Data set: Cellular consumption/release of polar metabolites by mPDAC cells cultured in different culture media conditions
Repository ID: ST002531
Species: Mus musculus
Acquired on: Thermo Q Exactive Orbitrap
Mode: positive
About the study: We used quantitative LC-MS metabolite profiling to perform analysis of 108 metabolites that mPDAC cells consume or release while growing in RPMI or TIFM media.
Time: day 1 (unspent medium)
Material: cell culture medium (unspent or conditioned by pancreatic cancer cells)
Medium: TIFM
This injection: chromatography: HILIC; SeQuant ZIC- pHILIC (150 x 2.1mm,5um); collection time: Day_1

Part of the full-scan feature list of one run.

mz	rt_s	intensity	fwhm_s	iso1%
168.088	354	3.0e5	13	-
271.359	354	2.6e5	7	-
198.099	354	1.7e5	17	-
211.764	354	1.7e5	32	-
115.618	354	1.6e5	30	-
160.097	354	1.5e5	47	-
102.889	354	1.5e5	41	-
411.564	354	1.4e5	11	-
93.455	354	1.3e5	18	-
73.611	354	1.3e5	6	-
264.965	354	1.2e5	12	-
85.236	354	1.1e5	11	-
637.993	355	4.0e5	21	-
335.004	355	2.7e5	10	-
350.414	355	2.2e5	21	-
586.853	355	2.0e5	14	-
341.048	355	1.9e5	10	-
92.482	355	1.8e5	23	-
144.157	355	1.8e5	20	-
320.608	355	1.6e5	8	-
74.225	355	1.6e5	13	-
117.451	355	1.4e5	19	-
360.177	355	1.4e5	26	-
125.920	355	1.4e5	19	-
210.088	355	1.3e5	11	-
271.363	355	1.3e5	17	-
638.336	355	1.2e5	15	-
103.912	355	1.1e5	17	-
83.753	355	9.5e4	13	-
137.056	356	5.6e5	23	-
159.089	356	4.1e5	18	-
224.260	356	2.0e5	10	-
250.889	356	2.0e5	27	-
287.219	356	1.8e5	20	-
296.063	356	1.8e5	11	-
506.439	356	1.5e5	15	-
89.217	356	1.3e5	37	-
71.804	356	1.2e5	14	-
335.010	357	2.6e5	8	-
149.337	357	1.7e5	14	-
162.562	357	1.7e5	33	-
205.905	357	1.6e5	28	-
88.810	357	1.4e5	19	-
90.458	357	1.4e5	25	-
354.338	357	1.2e5	7	-
75.805	357	1.1e5	10	-
195.135	359	4.6e5	15	-
131.163	359	4.5e5	20	-
91.113	359	2.1e5	30	-
98.002	359	1.3e5	26	-
74.234	359	9.2e4	6	-
132.096	360	8.8e5	8	-
137.063	360	8.0e5	19	-
159.495	360	4.1e5	13	-
137.021	360	2.8e5	14	-
159.440	360	2.7e5	33	-
662.506	360	2.6e5	26	-
312.403	360	1.5e5	18	-
264.961	360	1.5e5	12	-
79.115	360	1.4e5	24	-
81.562	360	1.4e5	26	-
829.376	360	1.3e5	6	-
423.992	361	4.3e5	10	-
553.781	361	2.9e5	8	-
159.556	361	2.7e5	20	-
350.418	361	2.1e5	28	-
188.440	361	1.9e5	10	-
469.816	361	1.8e5	14	-
94.785	361	1.3e5	19	-
96.145	361	1.3e5	11	-
355.165	362	3.5e5	8	-
586.864	362	2.0e5	14	-
110.035	362	1.3e5	11	-
98.813	362	1.0e5	7	-
85.188	362	9.3e4	20	-
269.138	363	7.1e5	13	-
112.087	363	1.4e5	19	-
132.086	365	7.1e5	14	-
127.422	365	3.5e5	5	-
218.123	365	3.0e5	11	-
82.647	365	1.4e5	36	-
180.160	366	3.8e5	169	-
210.096	366	3.3e5	19	-
313.176	366	3.3e5	15	-
345.131	366	2.6e5	14	-
753.797	366	1.9e5	12	-
262.145	366	1.9e5	9	-
85.207	366	1.5e5	24	-
86.420	366	1.3e5	18	-
132.110	367	9.0e5	11	-
132.092	367	6.4e5	15	-
132.122	367	4.6e5	14	-
132.077	367	2.9e5	6	-
75.032	367	2.2e5	14	-
129.066	367	1.7e5	32	-
211.130	367	1.5e5	13	-
116.000	367	1.4e5	20	-
121.251	367	1.3e5	13	-
72.400	367	9.0e4	7	-
241.155	368	5.6e5	218	-
176.066	368	3.6e5	12	-
638.013	368	3.5e5	13	-
193.134	368	2.7e5	17	-
826.717	368	2.1e5	5	-
166.108	368	2.1e5	28	-
228.124	368	1.6e5	14	-
647.460	368	1.4e5	13	-
438.380	368	1.2e5	9	-
80.151	368	1.1e5	15	-
75.486	368	1.0e5	9	-
469.438	369	4.9e5	17	-
159.501	369	3.9e5	17	-
244.191	369	2.6e5	22	-
425.302	369	1.8e5	11	-
522.380	369	1.8e5	13	-
200.165	369	1.7e5	17	-
81.207	369	1.3e5	27	-
228.196	370	9.1e5	273	-
201.160	370	5.4e5	24	-
192.066	370	3.9e5	15	-
202.100	370	3.6e5	19	-
329.142	370	1.8e5	27	-
226.181	370	1.8e5	17	-
225.124	370	1.3e5	9	-
678.291	372	6.6e5	8	-
132.112	372	6.2e5	14	-
237.137	372	3.8e5	15	-
223.157	372	2.7e5	17	-
148.097	372	2.4e5	47	-
354.337	372	1.7e5	7	-
306.182	372	1.6e5	11	-
160.097	372	1.5e5	9	-
132.079	373	3.7e5	5	-
280.167	373	3.5e5	19	-
400.245	373	2.9e5	32	-
146.060	373	2.1e5	14	-
159.558	373	2.1e5	13	-
168.139	373	2.0e5	31	-
155.090	373	1.9e5	5	-
172.097	373	1.7e5	11	-
514.314	373	1.6e5	9	-
394.353	373	1.4e5	7	-
116.108	373	1.3e5	8	-
85.028	373	1.3e5	6	-
290.270	374	1.8e5	17	-
96.145	374	8.0e4	7	-
185.129	375	1.8e5	18	-
214.100	376	2.1e5	17	-
424.003	378	4.8e5	6	-
335.009	378	2.3e5	8	-
356.260	378	2.1e5	5	-
143.082	378	2.1e5	38	-
271.358	378	1.8e5	8	-
224.262	378	1.6e5	5	-
144.150	378	1.4e5	13	-
164.092	379	1.5e5	9	-
172.054	380	7.5e5	21	-
173.137	380	1.7e5	19	-
191.104	381	2.0e5	11	-
798.697	381	1.6e5	8	-
204.102	382	9.3e5	11	-
204.149	382	7.6e5	11	-
128.954	382	2.1e5	21	-
400.888	382	2.0e5	9	-
74.229	382	1.1e5	11	-
204.099	383	7.0e5	14	-
287.221	383	1.8e5	20	-
115.993	383	1.5e5	9	-
117.451	383	1.4e5	24	-
100.112	385	4.4e5	19	-
865.329	385	2.6e5	11	-
469.813	385	2.3e5	15	-
152.033	385	1.7e5	8	-
85.261	385	1.5e5	12	-
135.067	386	4.9e5	12	-
145.050	386	4.6e5	18	-
176.483	386	1.7e5	15	-
88.810	386	1.5e5	7	-
166.944	387	1.4e5	11	-
204.142	388	9.7e5	13	-
144.102	389	7.8e5	15	-
141.040	389	6.8e5	30	-
199.181	389	4.8e5	25	-
127.073	391	9.1e5	12	-
204.163	391	4.9e5	12	-
678.291	392	7.6e5	31	-
865.302	392	4.4e5	7	-
162.113	392	4.2e5	18	-
157.098	392	2.9e5	28	-
136.105	392	2.6e5	12	-
99.431	392	2.0e5	18	-
95.061	393	4.8e5	11	-
132.123	393	4.2e5	7	-
132.113	393	3.0e5	6	-
90.458	393	1.9e5	18	-
132.117	394	9.8e5	6	-
132.088	394	6.9e5	9	-
134.109	394	4.5e5	14	-
343.191	395	8.8e5	13	-
678.793	395	6.3e5	15	-
